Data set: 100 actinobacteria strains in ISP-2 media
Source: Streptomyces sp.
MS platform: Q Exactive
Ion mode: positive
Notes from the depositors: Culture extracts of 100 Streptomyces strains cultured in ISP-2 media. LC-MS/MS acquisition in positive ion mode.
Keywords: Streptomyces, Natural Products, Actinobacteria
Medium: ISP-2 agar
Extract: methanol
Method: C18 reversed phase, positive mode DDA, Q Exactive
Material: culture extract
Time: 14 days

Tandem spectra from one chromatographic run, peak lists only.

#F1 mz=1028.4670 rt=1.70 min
pic 230.114 / 100
pic 782.333 / 65
pic 301.151 / 54
pic 711.297 / 41
pic 297.156 / 35
pic 799.357 / 34
pic 764.323 / 32
pic 728.324 / 27
pic 710.314 / 27
pic 325.152 / 27
pic 214.119 / 26
pic 612.227 / 26
pic 396.188 / 25
pic 186.124 / 24
pic 497.199 / 23
pic 683.264 / 22
pic 754.336 / 20
pic 515.211 / 20
pic 781.350 / 19
pic 693.281 / 19
pic 665.255 / 18
pic 568.236 / 17
pic 285.156 / 16
pic 586.244 / 13
pic 611.242 / 13
pic 569.258 / 13
pic 439.195 / 13
pic 594.216 / 12

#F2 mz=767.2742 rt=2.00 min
pic 222.099 / 100
pic 324.131 / 100
pic 342.141 / 94
pic 448.168 / 59
pic 198.099 / 58
pic 463.173 / 51
pic 208.083 / 45
pic 481.184 / 25
pic 306.120 / 23
pic 196.083 / 21
pic 178.073 / 19
pic 499.195 / 14
pic 180.088 / 13
pic 605.221 / 13
pic 337.141 / 12
pic 325.134 / 7
pic 248.071 / 7
pic 574.200 / 7
pic 449.172 / 6
pic 435.179 / 5
pic 238.086 / 5
pic 282.120 / 5
pic 220.076 / 5
pic 197.091 / 5
pic 417.168 / 5
pic 445.162 / 5
pic 464.177 / 5
pic 266.081 / 4

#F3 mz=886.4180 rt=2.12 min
pic 670.342 / 100
pic 324.156 / 30
pic 437.240 / 19
pic 671.345 / 16
pic 653.316 / 12
pic 551.283 / 8
pic 227.103 / 8
pic 409.245 / 8
pic 635.304 / 7
pic 195.113 / 7
pic 573.288 / 7
pic 296.161 / 6
pic 522.220 / 6
pic 340.188 / 5
pic 534.257 / 5
pic 569.294 / 4
pic 296.125 / 4
pic 608.343 / 4
pic 652.331 / 4
pic 552.265 / 3
pic 438.244 / 3
pic 325.159 / 3
pic 625.320 / 3
pic 393.177 / 3
pic 102.055 / 2
pic 341.183 / 2
pic 329.183 / 2
pic 217.082 / 2

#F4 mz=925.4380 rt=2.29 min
pic 925.439 / 100
pic 512.211 / 17
pic 812.355 / 8
pic 495.185 / 4
pic 415.195 / 3
pic 795.332 / 3
pic 440.227 / 2
pic 592.240 / 2
pic 794.345 / 2
pic 284.124 / 2
pic 513.217 / 2
pic 604.300 / 2
pic 685.365 / 2
pic 397.185 / 2
pic 908.418 / 2
pic 377.146 / 2
pic 245.113 / 1
pic 907.432 / 1
pic 475.205 / 1
pic 813.362 / 1
pic 227.104 / 1
pic 414.236 / 1
pic 326.172 / 1
pic 489.235 / 1
pic 671.328 / 1
pic 210.975 / 1
pic 449.136 / 1
pic 427.459 / 1

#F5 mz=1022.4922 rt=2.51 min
pic 1022.492 / 100
pic 512.211 / 12
pic 925.438 / 8
pic 907.426 / 4
pic 879.432 / 4
pic 794.345 / 3
pic 440.226 / 3
pic 283.141 / 2
pic 495.185 / 2
pic 592.239 / 2
pic 513.214 / 1
pic 397.184 / 1
pic 782.416 / 1
pic 697.326 / 1
pic 415.195 / 1
pic 1005.469 / 1
pic 926.444 / 1
pic 229.155 / 1
pic 777.321 / 1
pic 663.274 / 1
pic 908.433 / 1
pic 603.268 / 1
pic 512.247 / 1
pic 787.749 / 1
pic 378.215 / 1
pic 215.140 / 1
pic 612.460 / 1
pic 764.784 / 1

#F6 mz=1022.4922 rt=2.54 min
pic 1022.491 / 100
pic 512.210 / 12
pic 925.442 / 7
pic 907.428 / 4
pic 879.435 / 4
pic 794.345 / 3
pic 283.141 / 2
pic 890.408 / 2
pic 440.225 / 2
pic 604.267 / 2
pic 926.444 / 2
pic 495.183 / 1
pic 663.275 / 1
pic 1004.477 / 1
pic 777.317 / 1
pic 397.184 / 1
pic 1005.474 / 1
pic 880.457 / 1
pic 744.094 / 1
pic 997.226 / 1
pic 612.600 / 1
pic 607.731 / 1
pic 171.163 / 1
pic 414.210 / 1
pic 468.470 / 1
pic 429.115 / 1

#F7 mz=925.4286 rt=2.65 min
pic 539.247 / 100
pic 288.119 / 31
pic 482.226 / 19
pic 240.098 / 14
pic 298.104 / 14
pic 540.250 / 10
pic 315.130 / 10
pic 258.109 / 10
pic 225.124 / 8
pic 354.166 / 7
pic 522.219 / 6
pic 464.213 / 5
pic 521.238 / 4
pic 186.088 / 4
pic 257.161 / 4
pic 197.129 / 3
pic 155.082 / 3
pic 610.318 / 3
pic 371.193 / 3
pic 102.055 / 3
pic 129.102 / 3
pic 454.229 / 3
pic 285.156 / 3
pic 297.119 / 3
pic 101.071 / 2
pic 539.204 / 2

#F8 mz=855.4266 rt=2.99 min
pic 407.230 / 100
pic 213.124 / 45
pic 310.177 / 29
pic 408.233 / 11
pic 195.113 / 8
pic 126.055 / 5
pic 447.188 / 5
pic 350.135 / 5
pic 116.071 / 4
pic 544.241 / 2
pic 214.127 / 2
pic 518.261 / 2

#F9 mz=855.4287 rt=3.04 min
pic 407.230 / 100
pic 213.124 / 50
pic 310.177 / 30
pic 408.232 / 11
pic 195.113 / 9
pic 447.189 / 5
pic 126.055 / 5
pic 116.071 / 5
pic 350.135 / 4

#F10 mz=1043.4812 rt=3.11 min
pic 533.236 / 100
pic 284.140 / 53
pic 511.252 / 49
pic 398.168 / 49
pic 396.225 / 22
pic 256.145 / 21
pic 283.141 / 19
pic 341.161 / 16
pic 428.193 / 14
pic 515.226 / 13
pic 284.124 / 13
pic 646.321 / 13
pic 494.225 / 12
pic 534.239 / 12
pic 483.257 / 11
pic 381.141 / 11
pic 266.115 / 8
pic 436.183 / 8
pic 410.183 / 6
pic 466.231 / 6
pic 125.071 / 6
pic 169.097 / 6
pic 512.255 / 6
pic 497.214 / 6
pic 368.230 / 6
pic 228.135 / 5
pic 412.114 / 5
pic 213.087 / 4

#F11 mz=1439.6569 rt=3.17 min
pic 1439.656 / 100
pic 512.211 / 13
pic 533.239 / 5
pic 794.342 / 4
pic 159.963 / 4
pic 415.195 / 3
pic 159.956 / 3
pic 1421.637 / 3
pic 397.185 / 3
pic 879.437 / 3
pic 754.315 / 3
pic 872.187 / 2
pic 1377.447 / 2
pic 440.227 / 2
pic 284.141 / 2
pic 167.134 / 2
pic 569.884 / 2
pic 858.014 / 2
pic 862.404 / 2
pic 648.846 / 2
pic 1171.607 / 2
pic 109.904 / 2
pic 275.963 / 2
pic 549.654 / 2
pic 151.939 / 2
pic 215.122 / 2
pic 213.089 / 2
pic 117.912 / 2

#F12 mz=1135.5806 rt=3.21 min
pic 1135.575 / 100
pic 512.211 / 12
pic 229.155 / 5
pic 1022.489 / 4
pic 907.431 / 3
pic 879.435 / 3
pic 397.184 / 2
pic 1023.499 / 2
pic 211.144 / 2
pic 513.215 / 2
pic 592.238 / 2
pic 663.271 / 2
pic 723.213 / 2
pic 365.169 / 2
pic 120.919 / 2
pic 266.233 / 2
pic 175.213 / 2
pic 208.057 / 1
pic 202.819 / 1
pic 335.796 / 1
pic 198.115 / 1
pic 307.129 / 1

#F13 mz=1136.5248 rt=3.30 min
pic 825.436 / 100
pic 397.209 / 75
pic 284.124 / 71
pic 496.277 / 39
pic 369.214 / 30
pic 923.413 / 24
pic 826.439 / 17
pic 625.320 / 15
pic 610.321 / 15
pic 468.283 / 15
pic 312.156 / 13
pic 155.082 / 9
pic 429.235 / 9
pic 709.389 / 9
pic 201.124 / 8
pic 807.426 / 8
pic 593.294 / 7
pic 186.124 / 7
pic 478.267 / 7
pic 712.352 / 6
pic 542.318 / 6
pic 694.340 / 6
pic 527.211 / 5
pic 480.210 / 5
pic 214.119 / 5
pic 548.271 / 5
pic 342.202 / 5
pic 582.324 / 5

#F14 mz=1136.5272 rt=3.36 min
pic 825.436 / 100
pic 397.209 / 75
pic 284.125 / 72
pic 496.277 / 41
pic 369.214 / 29
pic 923.413 / 19
pic 312.156 / 18
pic 610.320 / 17
pic 625.319 / 15
pic 709.386 / 15
pic 826.436 / 15
pic 155.081 / 13
pic 542.320 / 11
pic 468.282 / 11
pic 429.235 / 11
pic 300.156 / 10
pic 201.124 / 10
pic 807.423 / 9
pic 478.267 / 8
pic 229.155 / 8
pic 593.293 / 8
pic 330.167 / 7
pic 579.315 / 7
pic 398.212 / 6
pic 924.511 / 5
pic 414.235 / 5
pic 548.273 / 5
pic 383.192 / 5

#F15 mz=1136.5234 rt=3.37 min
pic 825.437 / 100
pic 397.209 / 78
pic 284.125 / 69
pic 496.277 / 43
pic 369.214 / 28
pic 923.411 / 22
pic 625.318 / 18
pic 826.439 / 17
pic 610.319 / 16
pic 468.282 / 12
pic 429.236 / 12
pic 201.123 / 11
pic 312.156 / 9
pic 155.082 / 9
pic 807.425 / 8
pic 478.265 / 7
pic 256.129 / 7
pic 214.119 / 7
pic 542.321 / 7
pic 548.273 / 6
pic 330.166 / 6
pic 301.151 / 6
pic 712.352 / 5
pic 383.194 / 5
pic 480.208 / 5
pic 694.339 / 5
pic 497.233 / 5
pic 709.385 / 5

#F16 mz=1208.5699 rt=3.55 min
pic 1208.571 / 100
pic 512.210 / 17
pic 187.108 / 4
pic 1022.492 / 4
pic 794.343 / 4
pic 588.403 / 3
pic 397.184 / 3
pic 796.006 / 3
pic 893.600 / 3
pic 842.009 / 3
pic 650.582 / 3
pic 495.187 / 3
pic 293.743 / 3
pic 285.982 / 2
pic 476.255 / 2
pic 131.953 / 2
pic 299.718 / 2
pic 124.116 / 2

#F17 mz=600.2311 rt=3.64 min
pic 231.077 / 100
pic 396.120 / 91
pic 216.113 / 15
pic 276.098 / 13
pic 397.123 / 11
pic 368.125 / 8
pic 232.080 / 6
pic 217.098 / 5
pic 347.172 / 4
pic 480.210 / 4
pic 352.130 / 3
pic 260.103 / 3
pic 375.167 / 3

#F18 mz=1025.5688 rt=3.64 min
pic 827.431 / 100
pic 583.325 / 72
pic 781.462 / 28
pic 455.266 / 26
pic 682.393 / 22
pic 828.435 / 20
pic 342.182 / 17
pic 245.113 / 11
pic 355.161 / 9
pic 584.327 / 9
pic 472.293 / 8
pic 453.214 / 7
pic 653.403 / 7
pic 486.272 / 7
pic 427.271 / 6
pic 753.467 / 6
pic 555.331 / 6
pic 120.081 / 6
pic 245.129 / 5
pic 782.466 / 5
pic 654.399 / 5
pic 683.399 / 5
pic 566.300 / 5
pic 554.335 / 4
pic 217.134 / 4
pic 425.219 / 4
pic 810.405 / 4
pic 148.061 / 4

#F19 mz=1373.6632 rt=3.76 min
pic 229.155 / 100
pic 212.103 / 46
pic 440.251 / 40
pic 534.218 / 27
pic 605.260 / 14
pic 934.416 / 14
pic 647.304 / 10
pic 916.404 / 9
pic 553.336 / 8
pic 583.251 / 8
pic 401.184 / 8
pic 167.081 / 8
pic 516.213 / 8
pic 898.394 / 7
pic 120.081 / 7
pic 1297.786 / 7
pic 803.314 / 7
pic 441.253 / 7
pic 185.093 / 6
pic 525.538 / 6
pic 569.184 / 6
pic 718.341 / 6
pic 821.333 / 6
pic 743.218 / 6
pic 710.128 / 6
pic 411.007 / 6
pic 261.848 / 5
pic 458.157 / 5

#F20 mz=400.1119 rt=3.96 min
pic 400.112 / 100
pic 228.027 / 53
pic 167.079 / 26
pic 229.031 / 4
pic 121.074 / 2
pic 372.117 / 1

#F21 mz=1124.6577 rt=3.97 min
pic 926.499 / 100
pic 583.325 / 82
pic 781.463 / 38
pic 455.266 / 36
pic 424.183 / 35
pic 523.253 / 32
pic 378.178 / 30
pic 682.393 / 27
pic 406.173 / 26
pic 927.505 / 24
pic 342.181 / 24
pic 638.315 / 18
pic 344.182 / 16
pic 472.292 / 15
pic 441.251 / 14
pic 120.081 / 13
pic 495.258 / 11
pic 584.328 / 11
pic 454.230 / 11
pic 486.272 / 10
pic 469.244 / 10
pic 427.271 / 10
pic 654.399 / 9
pic 827.426 / 8
pic 554.334 / 8
pic 909.470 / 8
pic 294.181 / 8
pic 233.165 / 7

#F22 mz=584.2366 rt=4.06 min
pic 215.082 / 100
pic 380.125 / 94
pic 260.103 / 13
pic 381.128 / 11
pic 352.130 / 11
pic 216.085 / 7
pic 217.097 / 6
pic 338.033 / 5
pic 216.114 / 5
pic 331.177 / 5
pic 464.215 / 4
pic 359.171 / 3
pic 200.071 / 3
pic 320.022 / 2

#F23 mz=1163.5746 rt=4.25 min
pic 378.178 / 100
pic 523.252 / 100
pic 424.183 / 94
pic 406.173 / 86
pic 638.314 / 62
pic 495.257 / 43
pic 159.092 / 36
pic 508.257 / 30
pic 480.261 / 24
pic 505.240 / 19
pic 477.245 / 15
pic 213.087 / 14
pic 312.156 / 9
pic 340.186 / 9
pic 526.265 / 8
pic 426.199 / 8
pic 824.391 / 8
pic 498.272 / 8
pic 524.252 / 8
pic 369.177 / 8
pic 1048.512 / 8
pic 425.188 / 7
pic 270.109 / 7
pic 243.134 / 7
pic 397.223 / 7
pic 294.182 / 7
pic 327.129 / 7
pic 300.170 / 7

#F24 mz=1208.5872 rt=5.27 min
pic 576.198 / 100
pic 505.161 / 78
pic 487.150 / 25
pic 689.282 / 22
pic 372.123 / 14
pic 390.134 / 14
pic 558.187 / 14
pic 261.091 / 12
pic 242.150 / 11
pic 346.125 / 8
pic 389.219 / 8
pic 577.201 / 7
pic 316.115 / 6
pic 506.165 / 4
pic 243.081 / 4
pic 132.102 / 4
pic 279.171 / 3
pic 417.162 / 3
pic 802.366 / 3
pic 671.272 / 3
pic 540.177 / 3
pic 488.153 / 2
pic 300.156 / 2
pic 469.141 / 2
pic 245.078 / 2

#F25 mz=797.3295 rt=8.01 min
pic 431.042 / 100
pic 385.036 / 66
pic 797.330 / 18
pic 413.031 / 14
pic 432.045 / 12
pic 386.039 / 6
pic 367.295 / 3
pic 387.051 / 3
pic 426.062 / 3
pic 652.260 / 3
pic 472.068 / 2
pic 127.087 / 2
pic 145.097 / 2

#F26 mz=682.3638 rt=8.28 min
pic 581.244 / 100
pic 637.307 / 41
pic 525.181 / 26
pic 584.253 / 22
pic 582.247 / 18
pic 638.310 / 11
pic 583.250 / 10
pic 528.189 / 7
pic 585.254 / 6
pic 527.187 / 5
pic 640.315 / 4
pic 526.185 / 3
pic 529.193 / 3
pic 393.086 / 3
pic 123.042 / 3
pic 469.120 / 2

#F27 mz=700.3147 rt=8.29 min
pic 659.288 / 100
pic 660.292 / 19
pic 700.315 / 14

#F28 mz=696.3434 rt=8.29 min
pic 581.244 / 100
pic 525.181 / 31
pic 637.307 / 28
pic 582.247 / 16
pic 638.310 / 5
pic 526.184 / 4
pic 393.087 / 3
pic 469.119 / 2

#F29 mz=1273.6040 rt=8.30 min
pic 581.244 / 100
pic 525.181 / 33
pic 637.307 / 31
pic 582.247 / 9
pic 393.087 / 3
pic 469.119 / 3
pic 638.311 / 2

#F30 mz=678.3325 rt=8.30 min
pic 581.244 / 100
pic 525.181 / 39
pic 637.306 / 19
pic 582.247 / 17
pic 526.184 / 5
pic 393.087 / 5
pic 638.310 / 4
pic 469.119 / 4
pic 337.024 / 3
